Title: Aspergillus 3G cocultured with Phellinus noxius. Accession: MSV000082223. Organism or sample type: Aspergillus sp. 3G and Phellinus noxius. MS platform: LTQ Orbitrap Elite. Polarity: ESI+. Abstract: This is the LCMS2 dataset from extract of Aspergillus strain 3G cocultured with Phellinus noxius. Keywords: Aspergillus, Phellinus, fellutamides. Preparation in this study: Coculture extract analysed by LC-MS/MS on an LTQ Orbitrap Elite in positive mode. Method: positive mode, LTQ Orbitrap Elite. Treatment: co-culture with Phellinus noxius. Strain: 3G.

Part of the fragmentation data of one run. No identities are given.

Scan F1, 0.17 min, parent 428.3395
[165.0908,27]
[271.1534,1000]
[299.1483,89]
[315.1794,303]
[316.1829,94]
[383.2783,657]

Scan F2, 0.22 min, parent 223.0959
[59.9029,43]
[99.1333,37]
[117.9741,42]
[121.8510,46]
[135.0803,363]
[176.9840,382]
[178.1221,42]
[178.9999,541]
[179.1263,54]
[194.9945,1000]
[198.9688,72]
[199.9726,175]
[200.9484,73]
[204.1385,45]
[204.9785,203]
[207.0319,898]
[209.0109,434]

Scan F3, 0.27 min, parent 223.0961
[80.9696,34]
[81.0550,32]
[86.0113,34]
[135.0803,237]
[141.9876,37]
[159.8236,74]
[160.9525,64]
[169.9322,40]
[176.9845,353]
[179.0005,303]
[179.1252,59]
[194.9949,884]
[198.9687,46]
[199.9723,198]
[200.9476,81]
[204.9784,132]
[207.0321,1000]
[209.0114,478]
[218.9025,37]

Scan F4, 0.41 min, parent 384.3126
[100.9173,31]
[103.8989,34]
[104.8917,37]
[118.0787,31]
[120.0162,30]
[122.0225,29]
[128.9454,29]
[133.0856,34]
[156.0325,31]
[165.0900,89]
[174.0643,38]
[189.9214,35]
[215.9621,33]
[227.1273,968]
[231.9630,32]
[236.7497,37]
[255.1220,1000]
[271.1536,678]
[272.1570,852]
[283.1746,49]
[305.3220,37]
[311.1700,63]
[339.8185,81]
[341.0644,142]
[355.8133,38]
[381.1552,36]

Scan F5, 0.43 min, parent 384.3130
[119.8564,32]
[133.0860,37]
[148.1481,31]
[165.0913,92]
[220.0906,33]
[227.1273,934]
[255.1221,1000]
[271.1537,556]
[272.1567,811]
[339.8228,101]
[341.0645,143]
[350.2597,30]
[367.1976,68]

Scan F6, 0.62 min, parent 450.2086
[174.0777,60]
[198.0756,222]
[220.0826,56]
[227.1385,105]
[234.0984,148]
[252.1094,418]
[253.0941,112]
[253.1139,70]
[288.2032,373]
[330.2138,620]
[333.1313,117]
[337.1715,135]
[342.2137,347]
[355.1870,138]
[366.2034,243]
[376.1975,57]
[396.1761,75]
[396.2205,139]
[397.2067,70]
[399.1414,421]
[400.1458,87]
[414.1898,70]
[414.2347,824]
[417.1522,1000]
[418.1550,356]
[431.1681,783]
[432.1579,275]
[432.2444,619]

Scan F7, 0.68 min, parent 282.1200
[136.0615,488]
[150.0771,46]
[192.0560,82]
[235.1439,40]
[246.0968,139]
[250.0932,191]
[264.1076,1000]
[264.1325,73]
[265.0818,23]
[273.0811,49]

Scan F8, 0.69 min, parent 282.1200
[136.0615,290]
[150.0770,31]
[174.9676,21]
[191.0384,20]
[192.0557,48]
[200.0434,20]
[220.9734,24]
[235.1437,20]
[246.0968,107]
[250.0930,99]
[263.1313,201]
[264.1074,1000]
[264.1321,81]
[272.0652,20]
[273.0820,45]

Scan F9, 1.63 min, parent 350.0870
[152.0318,23]
[153.0405,110]
[166.0497,613]
[198.0758,1000]
[219.0318,24]
[220.0577,223]
[221.0616,21]
[230.0478,184]
[289.0791,62]
[290.0873,55]
[318.0848,235]
[321.1062,26]
[332.1724,30]

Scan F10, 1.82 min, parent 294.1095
[158.0598,1000]
[159.0675,868]
[198.0757,532]

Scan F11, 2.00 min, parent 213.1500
[70.0648,202]
[71.0680,114]
[127.0860,32]
[128.0898,37]
[138.1270,37]
[139.1308,126]
[155.1537,37]
[156.1574,96]
[167.1255,72]
[168.1575,39]
[183.1487,158]
[184.1523,1000]
[185.1548,233]
[195.0552,61]
[195.1205,239]
[196.1232,83]
[211.1490,20]

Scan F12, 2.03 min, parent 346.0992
[136.0618,50]
[149.0317,74]
[201.1023,28]
[263.0001,31]
[273.1226,29]
[286.2011,21]
[287.1464,25]
[299.0470,514]
[300.0498,202]
[301.0628,1000]
[301.9863,39]
[302.0658,395]
[305.0100,338]
[314.0733,127]
[317.0577,851]
[318.0604,340]
[323.0204,488]
[327.0999,22]
[328.1769,48]
[341.0309,112]

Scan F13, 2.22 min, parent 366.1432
[166.0502,282]
[169.0761,1000]
[170.0813,32]
[198.0763,287]
[348.2031,39]

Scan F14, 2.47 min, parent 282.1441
[137.0708,35]
[140.0680,25]
[165.0660,23]
[168.0631,100]
[169.0470,26]
[169.0761,25]
[181.0758,165]
[182.0786,1000]
[182.1148,92]
[183.0262,801]
[183.0820,105]
[198.1024,124]
[209.0706,64]
[219.1132,48]
[223.1293,23]
[236.1403,54]
[241.0163,35]
[241.1010,24]
[259.0275,41]
[259.1113,72]
[263.0815,182]
[263.1384,59]
[264.0468,29]
[264.0848,39]
[264.1150,57]
[265.0186,28]
[265.1180,257]
[272.1507,30]

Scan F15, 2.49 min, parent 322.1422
[136.0619,85]
[138.0526,166]
[178.0841,33]
[196.0945,37]
[198.0759,33]
[208.0583,60]
[220.0580,42]
[224.0895,874]
[225.0930,85]
[248.1071,107]
[278.0594,21]
[290.1186,238]
[290.1613,1000]
[303.1566,34]
[304.1797,23]
[307.1207,142]

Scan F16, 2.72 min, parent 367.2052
[167.0675,246]
[169.0757,284]
[223.1301,164]
[225.1092,43]
[279.1564,27]
[281.1714,48]
[305.2080,44]
[323.1825,68]
[349.1977,1000]
[367.2009,187]

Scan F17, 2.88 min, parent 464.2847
[136.0615,541]
[139.1120,23]
[151.1114,48]
[152.0564,44]
[155.1066,38]
[177.1269,49]
[193.1217,56]
[211.1325,131]
[271.2013,73]
[275.2002,103]
[292.1762,28]
[293.2106,1000]
[304.1740,33]
[305.1855,123]
[308.1708,58]
[311.2209,27]
[320.2324,33]
[328.1637,33]
[332.1716,41]
[350.1680,76]
[365.2520,38]
[391.2670,111]
[427.2339,33]
[428.2748,25]
[435.2541,39]
[445.2453,192]
[446.2780,445]
[464.2904,24]

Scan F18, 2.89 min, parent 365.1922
[192.0875,226]
[208.0820,96]
[228.1371,72]
[239.0884,63]
[239.1248,64]
[251.1247,60]
[268.1509,120]
[273.1842,93]
[277.0880,146]
[277.1408,163]
[280.0363,72]
[283.0230,353]
[291.1956,143]
[306.1385,62]
[307.0234,1000]
[307.1508,759]
[308.0303,698]
[309.0356,128]
[319.1546,60]
[321.1141,886]
[321.1641,83]
[323.0544,524]
[333.1311,72]
[333.1668,97]
[346.1676,70]
[347.1832,790]
[347.2246,114]
[365.1919,133]

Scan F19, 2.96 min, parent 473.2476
[141.1273,314]
[144.0475,26]
[198.0754,24]
[264.1418,21]
[276.1819,110]
[282.1519,58]
[300.1629,50]
[310.1467,102]
[315.1200,133]
[316.1831,22]
[320.1002,31]
[322.1470,83]
[328.1573,158]
[329.1650,24]
[333.1302,1000]
[335.2189,34]
[338.1783,61]
[340.1571,68]
[385.2020,24]
[410.2630,25]
[428.3081,21]
[429.2629,26]
[436.2510,82]
[437.2600,22]
[441.2251,719]
[454.2513,28]
[455.2839,39]

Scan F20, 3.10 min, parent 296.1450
[99.0050,91]
[121.1006,26]
[165.0651,25]
[169.0756,149]
[195.0547,25]
[195.0911,85]
[207.0980,25]
[212.0312,29]
[212.0811,333]
[213.0657,109]
[220.1305,213]
[235.0937,34]
[235.1300,40]
[237.1098,165]
[237.1450,27]
[238.1410,217]
[241.1936,30]
[250.1547,723]
[251.1789,30]
[259.2043,62]
[267.1497,27]
[268.0353,22]
[268.1442,35]
[277.1412,74]
[277.2159,1000]
[278.0866,99]
[278.1502,175]
[278.2194,128]

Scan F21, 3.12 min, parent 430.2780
[136.0614,527]
[148.0611,32]
[161.1324,36]
[174.0767,48]
[218.1395,577]
[220.0573,124]
[231.1117,37]
[231.2103,32]
[233.1262,33]
[241.1945,32]
[244.1550,214]
[246.1702,40]
[249.2208,44]
[258.1709,120]
[259.2057,35]
[272.1499,754]
[277.2155,249]
[290.1604,1000]
[295.2257,79]
[298.1541,459]
[330.1918,124]
[367.2385,30]
[384.2636,288]
[394.2514,126]
[401.2547,39]
[411.2509,57]
[412.2674,737]
[430.2801,693]

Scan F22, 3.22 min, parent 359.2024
[88.0892,43]
[185.0938,43]
[198.0755,89]
[207.0983,138]
[214.1231,39]
[219.8782,40]
[253.0520,85]
[267.1340,77]
[277.2151,85]
[279.0252,44]
[283.1508,1000]
[290.1599,84]
[301.0690,79]
[313.0728,70]
[313.1919,315]
[314.0951,96]
[327.0484,114]
[327.1557,175]
[341.0652,615]
[341.1739,144]
[341.2145,193]
[350.1177,47]
[354.0410,40]

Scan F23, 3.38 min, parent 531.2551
[236.1487,34]
[297.1213,21]
[334.1887,21]
[340.1996,40]
[356.1941,45]
[383.1209,53]
[383.2048,53]
[393.2604,134]
[396.1862,35]
[403.2084,22]
[404.1927,47]
[412.1834,22]
[425.2334,50]
[431.2038,35]
[432.1869,20]
[434.2266,81]
[443.2440,77]
[447.1972,24]
[460.1833,72]
[466.2495,57]
[503.2623,1000]
[512.3580,97]
[513.2759,121]
[513.3543,50]
[531.2582,35]

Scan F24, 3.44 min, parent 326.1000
[126.0371,80]
[128.0494,41]
[129.0573,221]
[136.0368,43]
[156.0443,190]
[157.0522,108]
[196.0745,25]
[241.0685,23]
[257.0663,25]
[269.0446,25]
[281.0430,38]
[282.0526,65]
[282.0963,53]
[283.0596,87]
[285.0638,25]
[293.1696,22]
[294.0742,43]
[297.0414,190]
[297.0774,370]
[298.0479,35]
[298.0805,93]
[303.0716,28]
[307.0591,37]
[307.1885,37]
[308.1648,32]
[308.1996,80]
[310.0470,1000]
[311.0503,219]

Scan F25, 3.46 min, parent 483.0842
[220.0576,343]
[221.0657,38]
[285.0099,30]
[286.0172,608]
[451.0597,1000]
[452.0617,24]

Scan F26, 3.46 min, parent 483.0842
[220.0575,384]
[221.0644,50]
[285.0092,31]
[286.0172,643]
[287.0202,32]
[451.0594,1000]
[452.0625,128]

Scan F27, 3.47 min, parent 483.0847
[220.0576,370]
[221.0651,41]
[285.0098,30]
[286.0175,649]
[287.0198,21]
[335.2203,29]
[451.0598,1000]
[452.0629,82]

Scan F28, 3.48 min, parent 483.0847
[220.0578,442]
[221.0641,68]
[285.0107,32]
[286.0175,770]
[287.0203,78]
[322.2732,23]
[325.0342,34]
[325.0707,42]
[335.2189,49]
[448.3030,46]
[451.0600,1000]
[452.0630,257]
[465.2581,32]
[466.1289,22]
[466.3161,336]

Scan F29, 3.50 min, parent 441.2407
[169.0470,28]
[226.1175,52]
[239.1253,36]
[266.1287,373]
[267.1201,42]
[269.1358,104]
[294.1237,1000]
[295.1515,102]
[297.1306,755]
[310.0821,31]
[313.2122,27]
[323.1464,321]
[324.1013,22]
[324.1542,110]
[341.1575,148]
[341.1936,29]
[352.1288,22]
[394.1287,21]
[395.1728,67]
[405.2236,42]
[411.2713,58]
[422.2668,30]
[423.2344,35]
[423.2793,57]
[424.2440,25]

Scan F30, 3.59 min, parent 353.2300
[155.0425,63]
[195.0990,21]
[225.1095,296]
[226.1129,401]
[227.1147,83]
[239.1619,30]
[264.1931,57]
[266.1443,27]
[271.2016,35]
[316.1957,33]
[334.2068,29]
[335.1830,24]
[335.2185,49]
[336.1776,1000]
